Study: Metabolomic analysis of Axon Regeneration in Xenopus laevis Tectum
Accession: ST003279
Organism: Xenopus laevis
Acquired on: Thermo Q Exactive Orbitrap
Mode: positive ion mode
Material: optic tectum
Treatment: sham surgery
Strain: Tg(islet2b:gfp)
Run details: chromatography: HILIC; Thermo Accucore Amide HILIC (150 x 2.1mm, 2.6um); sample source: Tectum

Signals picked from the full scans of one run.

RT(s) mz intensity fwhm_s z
350 289.1405 2.6e5 7 -
350 320.2887 2.5e5 5 -
350 148.9351 2.5e5 7 -
350 240.1802 2.5e5 5 -
350 254.9823 2.4e5 4 -
350 553.3123 2.4e5 7 -
350 322.9696 2.4e5 6 -
350 232.8962 2.4e5 4 -
350 85.0765 2.3e5 5 -
350 167.1541 2.2e5 7 -
350 271.1510 2.2e5 4 -
350 294.9384 2.1e5 6 -
350 270.3151 2.1e5 7 -
350 136.0481 2.0e5 9 -
350 218.9194 2.0e5 5 -
350 314.3046 2.0e5 9 -
350 103.1315 2.0e5 5 -
350 453.2087 2.0e5 7 -
350 365.1565 2.0e5 6 -
350 268.2111 2.0e5 6 -
350 597.3385 1.9e5 7 -
350 165.0131 1.9e5 7 -
350 194.1173 1.9e5 6 -
350 310.9123 1.9e5 7 -
350 329.1716 1.8e5 7 -
350 75.0941 1.8e5 5 -
350 192.0143 1.8e5 7 -
350 522.3544 1.8e5 6 -
350 243.0989 1.8e5 7 -
350 205.0791 1.8e5 5 -
350 129.1022 1.7e5 4 -
350 124.0870 1.7e5 6 -
350 296.2427 1.7e5 6 -
350 496.3389 1.7e5 5 -
350 409.1827 1.6e5 6 -
350 336.2736 1.6e5 9 -
350 641.3643 1.6e5 7 -
350 337.1457 1.6e5 7 -
350 241.0490 1.5e5 8 -
350 806.5672 1.5e5 7 -
350 148.1137 1.5e5 5 -
350 144.1017 1.5e5 7 -
350 278.2320 1.5e5 4 -
350 130.0974 1.4e5 5 -
350 276.1412 1.4e5 6 -
350 141.1384 1.4e5 5 -
350 144.1381 1.3e5 5 -
350 122.0965 1.3e5 6 -
350 393.2086 1.3e5 9 -
350 300.2010 1.3e5 5 -
350 754.5339 1.3e5 5 -
350 272.1850 1.2e5 7 -
350 157.0969 1.2e5 6 -
350 257.1354 1.2e5 5 -
350 162.9507 1.2e5 7 -
350 270.9563 1.2e5 7 -
350 181.0281 1.1e5 8 -
350 87.7004 1.1e5 5 -
350 101.0711 1.1e5 6 -
350 346.3098 1.1e5 9 -
350 229.1407 1.0e5 7 -
350 509.2868 9.9e4 7 -
350 210.1695 9.6e4 7 -
350 131.0813 9.5e4 6 -
350 205.1907 9.1e4 9 -
350 128.0705 8.8e4 7 -
350 169.1333 8.7e4 7 -
350 576.4094 8.7e4 8 -
350 156.1381 8.6e4 5 -
350 299.1824 8.6e4 7 -
350 100.0872 8.1e4 5 -
350 84.0578 7.8e4 7 -
350 789.3127 7.8e4 9 -
350 87.6983 7.7e4 6 -
350 103.0952 7.3e4 5 -
350 87.6979 7.1e4 5 -
351 179.1480 2.0e5 9 -
356 196.2053 2.5e5 4 -
356 320.2883 6.9e4 8 -
357 116.0706 9.8e5 7 -
357 273.1664 9.3e5 7 -
357 118.1226 7.3e5 7 -
357 100.1123 6.7e5 8 -
357 102.1279 6.2e5 7 1
357 87.0920 5.6e5 6 -
357 202.1796 5.1e5 7 -
357 313.1975 4.6e5 7 -
357 210.1330 4.0e5 7 -
357 332.3301 3.9e5 7 -
357 116.1070 3.7e5 7 -
357 106.0864 3.3e5 7 -
357 130.1589 2.5e5 7 -
357 166.1070 2.5e5 8 -
357 179.1481 2.1e5 6 -
357 121.9743 1.9e5 4 -
357 176.0402 1.9e5 7 -
357 172.9793 1.9e5 8 -
357 90.9770 1.9e5 8 -
357 308.2421 1.9e5 7 -
357 97.0763 1.8e5 7 -
357 300.3252 1.8e5 7 -
357 158.9637 1.8e5 7 -
357 261.1301 1.7e5 7 -
357 214.0056 1.3e5 5 -
357 114.1277 1.3e5 9 -
357 305.1561 1.2e5 7 -
357 782.5648 1.2e5 7 -
357 87.7034 1.1e5 4 -
357 268.2110 1.1e5 8 -
357 163.0005 1.0e5 5 -
357 212.1487 1.0e5 7 -
357 228.2680 9.0e4 5 -
357 516.3042 6.9e4 6 -
357 87.7022 6.9e4 6 -
358 81.0452 8.1e5 6 -
358 95.0607 7.3e5 5 -
358 121.0162 6.0e5 4 -
358 144.9818 4.3e5 7 -
358 102.0916 4.2e5 6 -
358 123.0790 3.5e5 7 -
358 102.0552 3.2e5 4 -
358 195.0848 2.8e5 6 -
358 760.5825 2.5e5 5 1
358 86.0968 2.5e5 6 -
358 115.1229 2.2e5 6 -
358 222.0455 2.1e5 8 -
358 278.0663 2.0e5 4 -
358 97.0399 1.8e5 8 -
358 240.9664 1.7e5 7 -
358 106.0394 1.6e5 6 -
358 243.1827 1.6e5 8 -
358 146.9800 1.6e5 7 -
358 146.0685 1.5e5 7 -
358 141.1383 1.5e5 7 -
358 157.0968 1.4e5 5 -
358 90.0917 1.3e5 8 -
358 732.5511 1.2e5 8 -
358 733.5545 1.2e5 4 -
358 82.0530 1.2e5 6 -
358 150.0580 1.1e5 8 -
358 88.1124 1.1e5 7 -
358 87.7012 9.0e4 7 -
358 129.1021 8.9e4 7 -
358 69.0453 8.8e4 6 -
358 256.9403 8.6e4 7 -
358 133.0757 8.2e4 8 -
358 236.0611 7.7e4 8 -
358 75.0940 7.5e4 6 -
358 174.9376 6.7e4 6 -
360 232.1149 8.9e5 7 -
360 220.0687 8.2e5 4 -
360 170.0322 6.7e5 7 -
360 133.0799 6.0e5 7 1
360 256.2991 4.9e5 7 1
360 304.2990 4.8e5 7 -
360 111.0917 4.7e5 7 -
360 298.3096 4.3e5 7 1
360 217.1041 4.1e5 7 -
360 204.1226 4.0e5 7 -
360 255.1559 3.8e5 7 -
360 222.1694 2.7e5 8 -
360 122.0811 2.6e5 7 -
360 318.2913 2.3e5 7 -
360 250.2005 2.3e5 7 -
360 118.0862 2.3e5 8 -
360 104.1124 1.6e5 6 -
360 133.0736 1.6e5 4 -
360 114.0662 1.5e5 7 -
360 126.1024 1.4e5 7 -
360 301.2841 1.3e5 7 -
360 279.0925 1.3e5 7 -
360 236.0425 1.3e5 6 -
360 190.1294 1.2e5 7 -
360 199.0839 1.1e5 6 -
360 137.1184 1.1e5 6 -
360 310.0376 1.1e5 7 -
360 323.2240 1.1e5 7 -
360 278.2318 1.0e5 6 -
360 176.1641 1.0e5 7 -
360 135.0026 9.3e4 8 -
360 196.1441 9.3e4 7 -
360 263.1454 9.1e4 7 -
360 373.1195 8.7e4 7 -
360 132.0738 8.5e4 5 -
360 203.2226 8.0e4 9 -
360 324.0532 7.2e4 6 -
360 277.1040 7.1e4 7 -
360 176.0290 7.0e4 7 -
361 242.0504 4.9e5 7 -
361 215.1249 4.8e5 7 -
361 125.1072 2.3e5 7 -
361 182.1899 2.0e5 8 -
361 258.0244 1.2e5 8 -
361 158.1536 1.2e5 8 -
361 240.1799 1.0e5 8 -
361 251.1846 8.9e4 8 -
368 79.9901 9.6e5 3 1
368 87.0920 3.0e5 3 -
368 118.1226 2.8e5 5 -
368 138.1217 2.2e5 6 -
